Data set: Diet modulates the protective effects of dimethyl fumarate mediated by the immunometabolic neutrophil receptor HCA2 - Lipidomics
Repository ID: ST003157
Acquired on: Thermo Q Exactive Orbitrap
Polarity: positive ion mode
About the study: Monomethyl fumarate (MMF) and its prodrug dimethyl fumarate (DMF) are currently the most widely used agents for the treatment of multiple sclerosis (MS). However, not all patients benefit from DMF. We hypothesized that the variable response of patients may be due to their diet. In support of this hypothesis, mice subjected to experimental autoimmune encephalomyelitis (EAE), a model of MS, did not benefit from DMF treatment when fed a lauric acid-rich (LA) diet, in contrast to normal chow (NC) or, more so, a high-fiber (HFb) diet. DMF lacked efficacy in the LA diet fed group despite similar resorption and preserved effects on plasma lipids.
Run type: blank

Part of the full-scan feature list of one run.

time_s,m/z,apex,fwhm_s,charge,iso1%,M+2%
955,477.466,1.0e4,128,-,-,-
958,1370.191,1.3e4,10,1,66,-
958,1369.191,9.3e3,7,-,-,-
960,535.509,5.1e4,12,1,33,-
963,705.504,8.0e3,22,-,-,-
966,741.647,9.2e3,19,-,-,-
966,727.485,7.5e3,15,-,-,-
968,745.599,3.0e4,21,1,51,-
968,527.443,1.7e4,102,1,35,-
968,938.753,1.1e4,51,-,-,-
968,688.624,7.8e3,7,-,-,-
970,916.749,8.0e3,44,-,-,-
971,1144.353,4.3e4,9,1,87,94
971,740.643,2.0e4,21,-,-,-
971,771.615,1.9e4,19,1,71,-
971,536.891,7.7e3,16,-,-,-
974,792.675,2.1e4,19,1,74,-
974,766.659,1.3e4,18,-,-,-
976,797.630,3.4e4,18,1,53,-
977,878.824,8.7e3,9,-,-,-
979,749.551,1.5e4,13,1,44,-
982,563.503,1.5e4,38,-,-,-
982,1459.239,1.1e4,18,1,92,78
982,531.514,8.2e3,9,-,-,-
983,1310.384,9.4e3,6,-,-,-
985,635.503,1.1e4,6,-,-,-
985,674.633,1.0e4,18,-,-,-
986,579.537,3.1e4,12,1,39,-
986,614.574,1.6e4,9,1,55,-
986,923.314,7.6e3,16,-,-,-
987,1308.221,2.3e4,13,1,118,-
987,671.561,1.0e4,14,-,-,-
987,625.122,7.9e3,131,-,-,-
989,410.857,1.0e4,140,-,-,-
989,818.786,9.1e3,23,-,-,-
990,645.544,3.1e4,14,1,41,-
990,1279.339,1.9e4,10,1,105,71
990,1278.339,1.4e4,9,-,-,-
990,451.892,8.3e3,170,-,-,-
990,563.522,7.7e3,26,-,-,-
992,722.582,1.0e4,38,-,-,-
992,1060.810,1.0e4,20,-,-,-
992,492.861,7.5e3,24,-,-,-
993,533.475,2.5e4,117,-,-,-
993,1230.392,2.1e4,8,-,-,-
993,1232.394,1.6e4,8,1,108,-
993,870.802,1.4e4,40,-,-,-
993,548.831,1.1e4,108,-,-,-
993,1182.764,1.1e4,12,-,-,-
993,492.886,1.1e4,449,-,-,-
993,698.822,9.6e3,17,-,-,-
993,1821.956,9.2e3,31,-,-,-
993,517.461,9.1e3,65,-,-,-
993,1522.978,9.1e3,18,-,-,-
993,853.862,8.7e3,36,-,-,-
993,802.813,8.6e3,46,-,-,-
993,938.791,8.2e3,17,-,-,-
993,965.059,8.0e3,12,-,-,-
993,591.609,7.5e3,10,-,-,-
993,749.592,7.5e3,8,-,-,-
995,1022.301,1.3e4,5,1,100,-
995,279.094,1.1e4,150,-,-,-
995,726.626,1.0e4,11,-,-,-
995,1063.784,9.9e3,30,-,-,-
995,656.893,9.8e3,63,-,-,-
995,605.551,9.6e3,23,-,-,-
995,946.776,9.6e3,149,-,-,-
995,568.587,9.4e3,137,-,-,-
995,854.828,9.2e3,52,-,-,-
995,608.937,8.7e3,95,-,-,-
995,872.721,8.5e3,24,-,-,-
996,541.459,1.8e4,95,-,-,-
996,1016.806,1.2e4,11,-,-,-
996,1020.795,1.1e4,70,-,-,-
996,981.779,9.5e3,32,-,-,-
996,1037.780,7.8e3,7,-,-,-
997,1622.975,1.2e4,36,-,-,-
997,536.524,1.1e4,76,-,-,-
997,1110.796,1.0e4,62,-,-,-
997,759.613,9.1e3,17,-,-,-
997,747.888,9.0e3,13,-,-,-
997,966.824,8.9e3,18,-,-,-
997,912.815,8.7e3,14,-,-,-
997,1100.765,7.6e3,17,-,-,-
997,616.877,7.6e3,20,-,-,-
999,850.677,3.0e4,8,1,48,-
999,784.669,1.6e4,23,1,61,-
999,828.695,1.3e4,13,-,-,-
999,1032.777,1.2e4,40,-,-,-
999,494.485,1.0e4,151,-,-,-
999,936.831,9.6e3,11,-,-,-
1000,657.587,9.5e3,17,-,-,-
1000,830.811,8.5e3,45,-,-,-
1000,1131.769,8.2e3,11,-,-,-
1001,506.901,1.7e4,614,-,-,-
1001,534.478,9.4e3,116,-,-,-
1001,548.890,8.6e3,32,-,-,-
1001,628.197,7.6e3,20,-,-,-
1003,765.524,3.3e4,10,1,62,-
1003,485.114,8.3e3,19,-,-,-
1003,519.477,7.6e3,19,-,-,-
1004,545.493,1.3e4,162,-,-,-
1004,786.616,1.2e4,7,-,-,-
1004,632.849,1.0e4,40,-,-,-
1004,590.862,1.0e4,15,-,-,-
1004,691.450,8.7e3,77,-,-,-
1004,658.850,8.6e3,16,-,-,-
1004,933.798,8.5e3,7,-,-,-
1004,672.863,7.6e3,13,-,-,-
1006,573.525,1.6e4,163,-,-,-
1006,619.566,8.9e3,42,-,-,-
1007,474.404,9.8e3,183,-,-,-
1007,785.630,9.7e3,16,-,-,-
1009,510.892,9.4e3,30,-,-,-
1010,1522.981,7.5e3,13,-,-,-
1012,575.504,7.5e3,7,-,-,-
1013,1218.373,3.1e4,9,1,101,-
1013,596.514,9.3e3,116,-,-,-
1014,732.651,1.6e4,12,-,-,-
1018,706.635,1.3e4,13,1,55,-
1018,684.654,8.5e3,6,-,-,-
1019,959.795,1.6e4,13,1,86,-
1020,704.589,4.8e4,9,1,54,15
1020,725.518,1.2e4,7,-,-,-
1020,616.819,7.9e3,12,-,-,-
1022,913.754,8.2e3,12,-,-,-
1023,747.889,9.2e3,29,-,-,-
1026,1353.360,1.3e4,7,1,114,78
1026,749.593,1.1e4,15,-,-,-
1028,633.544,1.5e4,12,-,-,-
1028,818.787,8.1e3,25,-,-,-
1029,656.585,3.4e4,11,1,43,-
1029,687.558,2.0e4,19,1,45,-
1029,551.505,1.7e4,20,-,-,-
1029,682.601,1.3e4,11,-,-,-
1031,854.830,8.8e3,9,-,-,-
1033,759.615,1.2e4,16,-,-,-
1035,577.482,1.4e4,66,-,-,-
1035,870.802,1.0e4,19,-,-,-
1035,981.780,1.0e4,13,-,-,-
1035,853.863,1.0e4,24,-,-,-
1035,475.937,8.7e3,37,-,-,-
1035,968.774,8.3e3,43,-,-,-
1035,448.350,8.2e3,42,-,-,-
1035,492.861,8.1e3,13,-,-,-
1035,544.877,7.7e3,14,-,-,-
1036,550.527,2.4e4,102,-,-,-
1036,1097.325,2.2e4,6,-,-,-
1036,1039.273,1.3e4,7,-,-,-
1036,1192.799,1.1e4,37,-,-,-
1036,593.551,1.0e4,99,-,-,-
1036,873.833,1.0e4,65,-,-,-
1036,912.815,9.6e3,27,-,-,-
1036,571.898,8.6e3,101,-,-,-
1036,540.950,8.4e3,40,-,-,-
1036,990.800,8.2e3,11,-,-,-
1036,708.513,8.0e3,27,-,-,-
1036,628.502,7.9e3,36,-,-,-
1036,812.901,7.8e3,18,-,-,-
1036,808.834,7.7e3,14,-,-,-
1036,616.877,7.6e3,27,-,-,-
1038,575.541,2.0e4,199,-,-,-
1038,552.488,1.2e4,113,-,-,-
1038,1622.976,9.4e3,36,-,-,-
1038,1059.795,9.3e3,23,-,-,-
1038,1063.784,8.8e3,52,-,-,-
1038,644.533,8.6e3,55,-,-,-
1038,886.771,8.6e3,13,-,-,-
1038,616.818,8.5e3,10,-,-,-
1038,966.827,8.1e3,23,-,-,-
1038,1088.782,7.8e3,8,-,-,-
1039,907.856,1.5e4,7,-,-,-
1039,705.466,9.2e3,27,-,-,-
1039,604.875,9.0e3,29,-,-,-
1039,658.512,8.7e3,16,-,-,-
1039,568.482,8.1e3,21,-,-,-
1039,951.046,7.8e3,15,-,-,-
1039,938.792,7.7e3,11,-,-,-
1040,465.102,1.1e4,225,-,-,-
1040,933.798,9.6e3,18,-,-,-
1040,580.520,8.8e3,33,-,-,-
1040,787.646,8.8e3,23,-,-,-
1040,550.219,8.7e3,186,-,-,-
1040,1049.773,7.5e3,14,-,-,-
1042,945.813,4.1e4,12,1,73,23
1042,605.553,1.7e4,21,-,-,-
1042,1016.805,1.1e4,49,-,-,-
1042,628.837,1.0e4,208,-,-,-
1042,1182.769,9.6e3,20,-,-,-
1042,854.829,8.8e3,14,-,-,-
1043,773.631,2.4e4,20,-,-,-
1043,769.677,7.8e3,9,-,-,-
1045,668.658,1.1e4,9,-,-,-
1045,691.644,1.0e4,20,-,-,-
1046,690.641,1.4e4,15,-,-,-
1046,564.862,9.0e3,25,-,-,-
1046,658.851,7.7e3,10,-,-,-
1048,1292.394,2.3e4,7,1,109,-
1048,768.675,1.5e4,14,-,-,-
1048,794.691,8.8e3,10,-,-,-
1049,799.646,1.2e4,40,-,-,-
1049,774.634,1.0e4,16,-,-,-
1051,716.657,1.7e4,10,1,59,-
1051,510.893,1.3e4,25,-,-,-
1051,688.625,8.6e3,10,-,-,-
1052,784.670,7.8e3,20,-,-,-
1056,472.962,1.1e4,181,-,-,-
1056,619.567,9.8e3,30,-,-,-
1056,675.557,9.0e3,20,-,-,-
1058,555.475,1.7e4,106,1,42,-
1058,816.830,9.9e3,102,-,-,-
1059,667.579,2.1e4,66,-,-,-
1059,954.757,1.1e4,63,-,-,-
1059,1428.379,1.1e4,13,1,117,-
1059,438.381,7.6e3,26,-,-,-
1061,936.737,1.3e4,93,-,-,-
1062,607.568,2.7e4,11,1,51,-
1062,590.862,9.6e3,42,-,-,-
1062,372.102,8.8e3,27,-,-,-
1064,642.606,1.4e4,9,-,-,-
1064,870.859,8.8e3,13,-,-,-
1064,536.494,7.9e3,10,-,-,-
1065,689.572,5.3e4,33,1,48,-
1065,702.666,9.7e3,13,-,-,-
1068,562.509,1.4e4,164,-,-,-
1068,812.699,1.3e4,6,-,-,-
1068,673.576,1.1e4,15,-,-,-
1068,451.892,8.8e3,29,-,-,-
1068,492.861,8.8e3,19,-,-,-
1069,414.270,4.0e4,460,-,-,-
1069,535.491,2.2e4,67,-,-,-
1069,929.724,1.8e4,8,1,92,-
1069,569.492,1.6e4,96,-,-,-
1069,830.811,1.4e4,40,-,-,-
1069,1522.981,1.1e4,44,-,-,-
1069,676.925,1.0e4,47,-,-,-
1069,279.094,9.8e3,66,-,-,-
1071,1171.343,2.1e4,7,1,68,-
1071,912.814,1.4e4,15,-,-,-
1071,1098.805,1.3e4,10,-,-,-
1071,1131.771,1.3e4,16,-,-,-
1071,591.533,1.3e4,82,-,-,-
1071,802.813,1.3e4,46,-,-,-
1071,567.894,1.3e4,46,-,-,-
1071,581.909,1.2e4,55,-,-,-
1071,752.794,1.1e4,31,-,-,-
1071,740.848,1.0e4,40,-,-,-
1071,873.832,1.0e4,17,-,-,-
1071,1127.783,1.0e4,27,-,-,-
1071,854.828,9.8e3,24,-,-,-
1071,619.586,9.3e3,11,-,-,-
1071,593.551,9.1e3,17,-,-,-
1071,284.295,9.0e3,71,-,-,-
1071,729.695,8.4e3,27,-,-,-
1072,660.632,1.6e4,10,-,-,-
1072,500.935,1.4e4,85,-,-,-
1072,976.852,1.4e4,59,-,-,-
1072,1084.789,1.3e4,14,-,-,-
1072,938.791,1.2e4,21,-,-,-
1072,1192.796,1.1e4,14,-,-,-
1072,903.824,1.1e4,13,-,-,-
1072,881.762,1.1e4,20,-,-,-
1072,886.772,1.1e4,18,-,-,-
1072,584.475,9.9e3,274,-,-,-
1072,1622.973,9.7e3,15,-,-,-
1072,507.139,9.4e3,24,-,-,-
1072,946.772,9.3e3,11,-,-,-
1072,679.900,9.1e3,24,-,-,-
1072,761.224,8.9e3,34,-,-,-
1072,439.152,8.3e3,80,-,-,-
1072,839.846,7.8e3,20,-,-,-
1073,561.506,3.2e4,217,-,-,-
1073,813.661,1.9e4,26,-,-,-
1073,818.785,1.3e4,92,-,-,-
1073,1036.764,1.1e4,10,-,-,-
1073,924.774,1.1e4,54,-,-,-
1073,523.474,9.8e3,14,-,-,-
1073,882.864,9.4e3,38,-,-,-
1073,363.311,9.3e3,204,-,-,-
1073,1019.837,9.2e3,10,-,-,-
1073,545.493,9.0e3,22,-,-,-
1075,1366.410,2.4e4,7,1,130,-
1075,505.498,2.0e4,105,-,-,-
1075,519.880,1.3e4,129,-,-,-
1075,1821.962,1.2e4,18,-,-,-
1075,933.797,1.1e4,18,-,-,-
1075,826.858,9.6e3,11,-,-,-
1075,611.913,9.6e3,44,-,-,-
1075,410.857,9.3e3,48,-,-,-
1076,885.721,1.6e4,15,-,-,-
1076,853.863,1.1e4,21,-,-,-
1076,531.514,1.1e4,122,-,-,-
1076,564.556,1.1e4,56,-,-,-
1076,628.197,9.7e3,15,-,-,-
1078,839.678,1.5e4,45,-,-,-
1078,760.681,9.5e3,8,-,-,-
1078,540.950,8.9e3,24,-,-,-
1080,931.784,1.2e4,31,-,-,-
1080,494.485,9.2e3,22,-,-,-
1080,790.856,9.0e3,13,-,-,-
1080,596.618,8.1e3,9,-,-,-
1082,734.665,1.6e4,12,-,-,-
1082,625.555,9.2e3,67,-,-,-
1083,741.604,2.6e4,13,1,54,-
1083,672.630,1.6e4,15,-,-,-
1083,454.886,8.5e3,6,-,-,-
1085,736.647,1.7e4,13,-,-,-
1085,685.619,1.5e4,31,-,-,-
1085,1502.398,1.4e4,9,-,-,-
1085,710.632,1.4e4,27,-,-,-
1085,704.658,1.3e4,11,-,-,-
1085,383.332,1.3e4,64,-,-,-
1085,642.877,9.6e3,15,-,-,-
1085,682.675,8.3e3,7,-,-,-
1086,712.685,1.2e4,10,-,-,-
1086,1501.397,9.6e3,7,-,-,-
1086,550.220,9.1e3,13,-,-,-
1087,715.590,3.4e4,21,1,49,-
1087,735.670,1.3e4,10,-,-,-
1087,663.612,9.2e3,16,-,-,-
1087,644.497,8.5e3,14,-,-,-
1089,753.549,2.7e4,10,1,65,-
1089,941.823,9.9e3,14,-,-,-
1090,827.679,1.7e4,60,-,-,-
1090,979.820,1.3e4,14,-,-,-
1090,815.069,1.1e4,13,-,-,-
1090,657.619,8.4e3,9,-,-,-
1092,767.620,2.3e4,18,1,52,-
1092,762.664,2.0e4,10,-,-,-
1092,883.863,1.9e4,86,-,-,-
1092,1016.805,1.4e4,73,-,-,-
1092,758.646,1.3e4,7,-,-,-
1092,1622.967,1.2e4,16,-,-,-
1092,785.874,9.6e3,7,-,-,-
1092,551.331,9.0e3,17,-,-,-
1093,729.603,1.8e4,29,-,-,-
1093,819.634,1.4e4,22,-,-,-
1093,1063.783,1.3e4,57,-,-,-
1093,816.830,1.2e4,5,-,-,-
1093,968.774,1.2e4,60,-,-,-
1093,624.933,8.6e3,5,-,-,-
1096,814.681,1.4e4,22,-,-,-
1096,938.791,1.2e4,17,-,-,-
1096,1131.773,9.7e3,14,-,-,-
1097,870.803,1.3e4,70,-,-,-
1097,1192.798,1.3e4,54,-,-,-
1097,922.814,1.1e4,17,-,-,-
1098,489.894,1.7e4,205,-,-,-
1098,873.831,1.3e4,9,-,-,-
1098,661.574,1.3e4,7,-,-,-
1098,839.846,1.2e4,19,-,-,-
1098,1100.765,1.2e4,50,-,-,-
1098,853.864,1.2e4,54,-,-,-
1098,564.555,1.2e4,12,-,-,-
1098,621.603,1.1e4,31,-,-,-
1098,635.881,1.1e4,14,-,-,-
1098,1178.783,1.0e4,21,-,-,-
1098,611.912,9.5e3,25,-,-,-
1100,684.615,3.1e4,12,-,-,-
1100,1440.425,2.3e4,7,1,109,-
1100,1244.362,1.9e4,6,1,102,-
1100,601.557,1.8e4,123,-,-,-
1100,815.677,1.8e4,80,-,-,-
1100,832.799,1.6e4,78,-,-,-
1100,548.830,1.3e4,57,-,-,-
1100,616.819,1.3e4,18,-,-,-
1100,913.793,1.3e4,43,-,-,-
1100,684.807,1.3e4,121,-,-,-
1100,624.650,1.2e4,48,-,-,-
1100,647.599,1.2e4,21,-,-,-
1100,1141.799,1.2e4,36,-,-,-
1100,639.887,1.2e4,155,-,-,-
1100,980.803,1.1e4,18,-,-,-
1100,870.857,1.1e4,22,-,-,-
1100,410.857,1.1e4,14,-,-,-
1100,624.545,9.9e3,12,-,-,-
1100,613.593,9.5e3,112,-,-,-
1100,288.922,9.4e3,8,-,-,-
1100,505.424,9.1e3,10,-,-,-
1101,896.802,3.1e4,130,-,-,-
1101,952.808,2.2e4,53,-,-,-
1101,930.780,2.0e4,68,-,-,-
1101,750.663,1.9e4,25,-,-,-
1101,991.809,1.7e4,47,-,-,-
1101,868.846,1.5e4,103,-,-,-
1101,939.763,1.4e4,132,-,-,-
1101,747.889,1.2e4,86,-,-,-
1101,766.810,1.2e4,22,-,-,-
1101,881.761,1.1e4,7,-,-,-
1101,621.582,1.1e4,54,-,-,-
1101,567.894,1.1e4,31,-,-,-
1101,1037.782,1.1e4,17,-,-,-
1101,800.857,1.1e4,21,-,-,-
1101,676.925,1.0e4,32,-,-,-
1103,540.949,1.4e4,31,-,-,-
1103,747.082,1.3e4,127,-,-,-
1103,703.587,1.1e4,26,-,-,-
1103,1088.781,1.1e4,50,-,-,-
1103,513.922,1.1e4,123,-,-,-
1103,534.532,1.0e4,7,-,-,-
